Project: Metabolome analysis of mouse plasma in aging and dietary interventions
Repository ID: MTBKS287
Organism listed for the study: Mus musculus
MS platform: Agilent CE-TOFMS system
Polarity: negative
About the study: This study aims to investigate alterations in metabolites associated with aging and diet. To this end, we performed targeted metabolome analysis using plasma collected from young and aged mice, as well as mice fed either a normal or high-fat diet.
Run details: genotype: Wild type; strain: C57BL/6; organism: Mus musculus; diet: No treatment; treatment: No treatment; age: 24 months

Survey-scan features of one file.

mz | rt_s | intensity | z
118.236 | 315 | 2.1e3 | -
118.926 | 315 | 1.7e3 | -
60.373 | 315 | 4.7e3 | -
89.024 | 315 | 1.3e3 | -
61.089 | 316 | 3.2e3 | -
61.485 | 317 | 1.8e3 | -
60.184 | 317 | 6.6e3 | -
92.374 | 319 | 2.7e3 | -
123.989 | 319 | 2.0e3 | -
62.085 | 319 | 1.4e3 | -
66.000 | 319 | 1.4e3 | -
118.628 | 320 | 1.8e3 | -
58.704 | 322 | 4.3e3 | -
60.799 | 323 | 2.8e3 | -
60.826 | 323 | 2.7e3 | -
118.198 | 323 | 2.0e3 | -
61.847 | 323 | 1.4e3 | -
60.148 | 323 | 6.9e3 | -
72.995 | 323 | 1.4e3 | -
120.242 | 325 | 5.7e3 | -
58.722 | 325 | 4.2e3 | -
58.937 | 326 | 4.4e3 | -
120.907 | 326 | 2.5e3 | -
61.902 | 326 | 1.3e3 | -
60.238 | 327 | 5.7e3 | -
60.953 | 327 | 2.4e3 | -
61.367 | 327 | 1.9e3 | -
683.010 | 327 | 1.4e3 | -
120.172 | 328 | 7.3e3 | -
120.791 | 328 | 2.7e3 | -
121.663 | 328 | 1.6e3 | -
122.036 | 328 | 2.8e3 | -
94.991 | 328 | 1.4e3 | -
58.937 | 330 | 4.7e3 | -
118.767 | 330 | 1.8e3 | -
92.336 | 331 | 2.9e3 | -
134.047 | 331 | 2.3e3 | -
91.034 | 331 | 2.0e3 | -
118.078 | 332 | 1.8e3 | -
118.324 | 332 | 1.9e3 | -
